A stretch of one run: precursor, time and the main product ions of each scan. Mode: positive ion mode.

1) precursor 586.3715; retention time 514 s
125.003 Th / 7
133.089 Th / 5
169.030 Th / 7
323.094 Th / 6
357.269 Th / 4
367.117 Th / 8
383.286 Th / 4
401.301 Th / 6
411.143 Th / 9
427.309 Th / 4
445.326 Th / 10
455.169 Th / 11
471.338 Th / 7
489.353 Th / 10
499.204 Th / 5
533.375 Th / 11
543.228 Th / 6
551.312 Th / 5
559.393 Th / 5
577.408 Th / 6
583.416 Th / 10
586.369 Th / 100

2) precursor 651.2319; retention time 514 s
337.112 Th / 100
338.115 Th / 21

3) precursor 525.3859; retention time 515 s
233.083 Th / 2
251.059 Th / 2
522.607 Th / 11
523.333 Th / 2
523.372 Th / 9
523.612 Th / 6
525.386 Th / 100

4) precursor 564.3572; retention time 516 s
125.002 Th / 5
133.088 Th / 4
169.030 Th / 5
309.286 Th / 5
323.091 Th / 8
349.193 Th / 4
367.121 Th / 8
401.293 Th / 9
411.147 Th / 9
427.309 Th / 5
445.323 Th / 13
455.176 Th / 8
471.336 Th / 5
489.348 Th / 14
499.202 Th / 7
507.274 Th / 6
515.364 Th / 6
533.381 Th / 8
559.388 Th / 6
561.390 Th / 8
561.894 Th / 4
564.357 Th / 100

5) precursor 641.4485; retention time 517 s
117.093 Th / 3
157.110 Th / 1
169.030 Th / 1
175.136 Th / 3
186.127 Th / 2
233.183 Th / 2
255.165 Th / 1
313.203 Th / 2
325.204 Th / 9
326.209 Th / 1
331.213 Th / 1
337.110 Th / 7
338.116 Th / 1
371.244 Th / 1
389.259 Th / 1
447.300 Th / 2
505.344 Th / 2
621.426 Th / 1
638.445 Th / 1
639.398 Th / 1
639.437 Th / 2
641.448 Th / 100

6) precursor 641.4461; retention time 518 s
99.083 Th / 1
117.094 Th / 3
125.003 Th / 1
139.115 Th / 1
157.108 Th / 1
175.138 Th / 2
186.130 Th / 1
325.204 Th / 12
326.211 Th / 3
331.213 Th / 2
337.109 Th / 8
338.119 Th / 1
389.261 Th / 2
447.298 Th / 1
505.339 Th / 2
563.387 Th / 1
621.426 Th / 2
638.389 Th / 1
638.434 Th / 1
639.397 Th / 1
639.460 Th / 2
641.448 Th / 100

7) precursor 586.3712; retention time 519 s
85.104 Th / 5
87.045 Th / 14
89.062 Th / 4
125.003 Th / 6
169.030 Th / 4
177.117 Th / 5
323.091 Th / 6
367.115 Th / 7
411.146 Th / 5
445.319 Th / 7
455.172 Th / 10
489.345 Th / 10
499.198 Th / 6
507.288 Th / 3
515.365 Th / 4
533.379 Th / 7
577.400 Th / 12
578.406 Th / 5
583.312 Th / 5
583.422 Th / 13
584.435 Th / 4
586.368 Th / 100

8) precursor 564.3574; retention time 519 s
125.002 Th / 5
169.032 Th / 8
279.072 Th / 5
309.290 Th / 4
323.093 Th / 13
349.191 Th / 5
367.122 Th / 17
383.289 Th / 5
401.294 Th / 5
411.148 Th / 13
427.308 Th / 11
445.324 Th / 14
455.173 Th / 10
471.343 Th / 7
489.351 Th / 14
499.192 Th / 10
515.366 Th / 5
533.377 Th / 13
551.307 Th / 4
559.390 Th / 8
561.396 Th / 12
564.358 Th / 100

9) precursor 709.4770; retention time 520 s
323.093 Th / 8
337.112 Th / 3
357.270 Th / 5
365.143 Th / 46
366.143 Th / 10
367.119 Th / 4
383.284 Th / 2
401.294 Th / 10
402.298 Th / 3
445.318 Th / 6
481.266 Th / 2
706.410 Th / 4
706.484 Th / 3
706.523 Th / 2
707.427 Th / 10
707.490 Th / 5
707.931 Th / 5
709.476 Th / 100

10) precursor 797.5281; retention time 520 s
184.077 Th / 5
283.182 Th / 1
323.091 Th / 4
337.109 Th / 2
339.268 Th / 1
357.269 Th / 1
367.121 Th / 5
401.292 Th / 4
411.148 Th / 3
445.322 Th / 9
446.325 Th / 2
466.391 Th / 1
481.260 Th / 1
489.349 Th / 4
507.273 Th / 1
551.303 Th / 2
777.561 Th / 1
780.568 Th / 1
794.588 Th / 2
795.493 Th / 2
795.556 Th / 2
797.530 Th / 100

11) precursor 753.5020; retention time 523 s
85.104 Th / 1
183.215 Th / 1
199.138 Th / 1
239.152 Th / 2
279.060 Th / 1
323.094 Th / 6
324.100 Th / 2
339.256 Th / 1
357.265 Th / 3
367.123 Th / 4
383.282 Th / 1
401.293 Th / 8
402.298 Th / 3
419.232 Th / 1
445.321 Th / 8
446.321 Th / 2
463.247 Th / 2
489.344 Th / 2
507.271 Th / 2
751.449 Th / 2
751.544 Th / 3
753.501 Th / 100

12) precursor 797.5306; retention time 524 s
133.088 Th / 1
184.078 Th / 15
185.078 Th / 1
279.065 Th / 2
323.092 Th / 4
337.109 Th / 2
357.272 Th / 1
367.118 Th / 5
383.283 Th / 1
401.295 Th / 4
411.149 Th / 1
427.310 Th / 1
437.229 Th / 1
445.321 Th / 7
446.324 Th / 2
463.253 Th / 2
489.343 Th / 2
507.280 Th / 2
780.572 Th / 2
781.576 Th / 1
795.560 Th / 2
797.528 Th / 100

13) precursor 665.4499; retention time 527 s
117.094 Th / 4
175.138 Th / 3
233.179 Th / 3
279.066 Th / 2
295.230 Th / 3
313.239 Th / 4
323.089 Th / 4
325.204 Th / 6
337.109 Th / 2
339.259 Th / 4
357.268 Th / 9
365.144 Th / 7
389.259 Th / 4
393.210 Th / 2
401.294 Th / 12
419.226 Th / 2
445.320 Th / 3
447.304 Th / 2
563.389 Th / 2
663.411 Th / 4
663.472 Th / 6
665.447 Th / 100

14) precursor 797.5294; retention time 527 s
184.077 Th / 16
279.065 Th / 2
295.231 Th / 1
323.091 Th / 5
324.099 Th / 1
337.117 Th / 2
339.254 Th / 2
357.266 Th / 2
365.144 Th / 1
367.118 Th / 5
368.128 Th / 1
401.295 Th / 5
402.299 Th / 2
437.235 Th / 1
445.321 Th / 6
446.322 Th / 1
463.250 Th / 2
489.344 Th / 2
780.568 Th / 1
795.466 Th / 1
795.532 Th / 2
797.529 Th / 100

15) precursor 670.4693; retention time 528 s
117.093 Th / 2
157.106 Th / 1
175.137 Th / 3
186.127 Th / 1
233.180 Th / 2
291.221 Th / 1
313.206 Th / 1
325.205 Th / 2
331.213 Th / 1
365.143 Th / 2
366.143 Th / 1
389.258 Th / 2
447.302 Th / 3
505.341 Th / 2
506.345 Th / 1
563.386 Th / 2
621.432 Th / 2
667.459 Th / 4
667.520 Th / 6
668.421 Th / 1
668.528 Th / 2
670.468 Th / 100

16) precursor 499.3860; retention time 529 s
257.030 Th / 4
261.112 Th / 4
496.579 Th / 9
497.370 Th / 28
499.384 Th / 100

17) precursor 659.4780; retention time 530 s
99.082 Th / 23
115.078 Th / 17
117.094 Th / 100
157.107 Th / 28
157.126 Th / 25
175.136 Th / 86
176.141 Th / 16
186.130 Th / 16
233.178 Th / 43
291.225 Th / 17
313.205 Th / 29
331.218 Th / 30
371.250 Th / 21
389.258 Th / 64
447.300 Th / 54
505.343 Th / 45
563.387 Th / 39
564.390 Th / 18
621.430 Th / 28
622.433 Th / 18
643.463 Th / 20
657.499 Th / 17

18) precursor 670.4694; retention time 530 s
117.093 Th / 4
157.107 Th / 1
175.137 Th / 2
186.126 Th / 2
233.178 Th / 2
255.166 Th / 1
325.205 Th / 1
331.213 Th / 1
365.144 Th / 3
371.243 Th / 1
389.259 Th / 2
407.211 Th / 4
447.303 Th / 3
505.347 Th / 3
563.391 Th / 2
617.315 Th / 1
621.425 Th / 2
667.458 Th / 3
667.531 Th / 2
668.454 Th / 1
668.522 Th / 1
670.469 Th / 100

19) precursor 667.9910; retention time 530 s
99.083 Th / 7
115.077 Th / 6
117.094 Th / 14
157.107 Th / 7
175.136 Th / 14
186.130 Th / 6
279.065 Th / 10
313.206 Th / 7
313.236 Th / 6
325.204 Th / 6
331.214 Th / 6
357.268 Th / 19
365.143 Th / 9
389.260 Th / 7
393.209 Th / 6
401.294 Th / 5
437.237 Th / 8
447.303 Th / 9
505.341 Th / 7
563.387 Th / 6
665.451 Th / 100
666.451 Th / 43

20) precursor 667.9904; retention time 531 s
117.094 Th / 11
157.108 Th / 5
175.135 Th / 12
186.128 Th / 5
279.066 Th / 7
313.242 Th / 8
323.095 Th / 5
325.204 Th / 6
331.216 Th / 5
357.269 Th / 20
358.269 Th / 5
365.142 Th / 8
389.260 Th / 9
401.294 Th / 10
437.233 Th / 6
447.301 Th / 11
505.346 Th / 8
563.392 Th / 6
621.426 Th / 5
665.447 Th / 100
666.453 Th / 37

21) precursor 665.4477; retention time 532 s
81.033 Th / 3
117.093 Th / 5
157.111 Th / 4
175.136 Th / 8
233.183 Th / 4
279.063 Th / 6
295.233 Th / 3
313.241 Th / 9
323.093 Th / 5
325.208 Th / 7
331.214 Th / 3
357.268 Th / 21
358.271 Th / 4
365.145 Th / 8
389.255 Th / 6
401.293 Th / 4
447.299 Th / 7
505.345 Th / 4
621.428 Th / 5
663.411 Th / 6
663.472 Th / 10
665.447 Th / 100

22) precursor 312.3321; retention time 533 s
88.078 Th / 12
105.035 Th / 18
149.063 Th / 34
310.315 Th / 4
312.332 Th / 100

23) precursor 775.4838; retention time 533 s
85.105 Th / 1
133.086 Th / 1
151.115 Th / 1
184.075 Th / 2
231.071 Th / 1
292.236 Th / 1
337.110 Th / 4
415.250 Th / 1
459.274 Th / 1
459.333 Th / 12
460.292 Th / 1
460.336 Th / 3
461.336 Th / 1
503.304 Th / 1
527.243 Th / 1
773.399 Th / 4
773.475 Th / 1
773.551 Th / 2
775.484 Th / 100

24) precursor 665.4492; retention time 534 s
115.077 Th / 5
117.094 Th / 3
146.985 Th / 4
279.066 Th / 4
295.227 Th / 4
313.242 Th / 6
323.091 Th / 4
325.202 Th / 4
357.265 Th / 16
358.270 Th / 5
365.142 Th / 8
375.194 Th / 4
389.258 Th / 4
393.210 Th / 4
401.294 Th / 8
419.225 Th / 3
447.302 Th / 3
503.330 Th / 3
621.433 Th / 3
663.409 Th / 3
663.469 Th / 9
665.449 Th / 100

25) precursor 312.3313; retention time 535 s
88.079 Th / 16
105.035 Th / 54
149.063 Th / 100
310.318 Th / 4
312.333 Th / 79

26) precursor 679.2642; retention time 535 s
337.110 Th / 44
338.112 Th / 6
365.143 Th / 100
366.146 Th / 21

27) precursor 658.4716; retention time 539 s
115.077 Th / 39
117.092 Th / 7
125.001 Th / 6
133.089 Th / 11
141.167 Th / 9
173.119 Th / 8
175.136 Th / 8
311.191 Th / 7
311.303 Th / 13
312.256 Th / 7
312.304 Th / 16
329.200 Th / 7
365.141 Th / 8
371.229 Th / 6
445.299 Th / 7
503.330 Th / 13
643.468 Th / 9
655.445 Th / 100
655.942 Th / 83
656.453 Th / 54
656.950 Th / 18

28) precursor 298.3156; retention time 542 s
71.088 Th / 3
85.103 Th / 3
298.316 Th / 100

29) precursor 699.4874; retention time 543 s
99.084 Th / 1
115.078 Th / 1
117.093 Th / 3
157.105 Th / 2
175.136 Th / 2
184.076 Th / 3
186.129 Th / 1
215.147 Th / 1
233.178 Th / 2
255.161 Th / 1
313.205 Th / 1
331.216 Th / 2
371.246 Th / 1
389.257 Th / 3
447.299 Th / 4
448.306 Th / 1
505.344 Th / 3
563.387 Th / 2
564.389 Th / 1
621.426 Th / 2
679.477 Th / 2
699.489 Th / 100

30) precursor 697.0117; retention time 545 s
99.083 Th / 26
115.078 Th / 43
117.093 Th / 99
133.086 Th / 19
157.107 Th / 49
175.136 Th / 84
186.128 Th / 52
233.178 Th / 43
313.205 Th / 23
331.217 Th / 27
371.246 Th / 23
389.257 Th / 100
447.301 Th / 85
448.305 Th / 24
503.328 Th / 19
505.346 Th / 47
563.383 Th / 88
621.425 Th / 46
679.467 Th / 49
680.474 Th / 22
695.452 Th / 23
695.510 Th / 25

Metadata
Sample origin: Homo sapiens
Mass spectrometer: maXis
Preparation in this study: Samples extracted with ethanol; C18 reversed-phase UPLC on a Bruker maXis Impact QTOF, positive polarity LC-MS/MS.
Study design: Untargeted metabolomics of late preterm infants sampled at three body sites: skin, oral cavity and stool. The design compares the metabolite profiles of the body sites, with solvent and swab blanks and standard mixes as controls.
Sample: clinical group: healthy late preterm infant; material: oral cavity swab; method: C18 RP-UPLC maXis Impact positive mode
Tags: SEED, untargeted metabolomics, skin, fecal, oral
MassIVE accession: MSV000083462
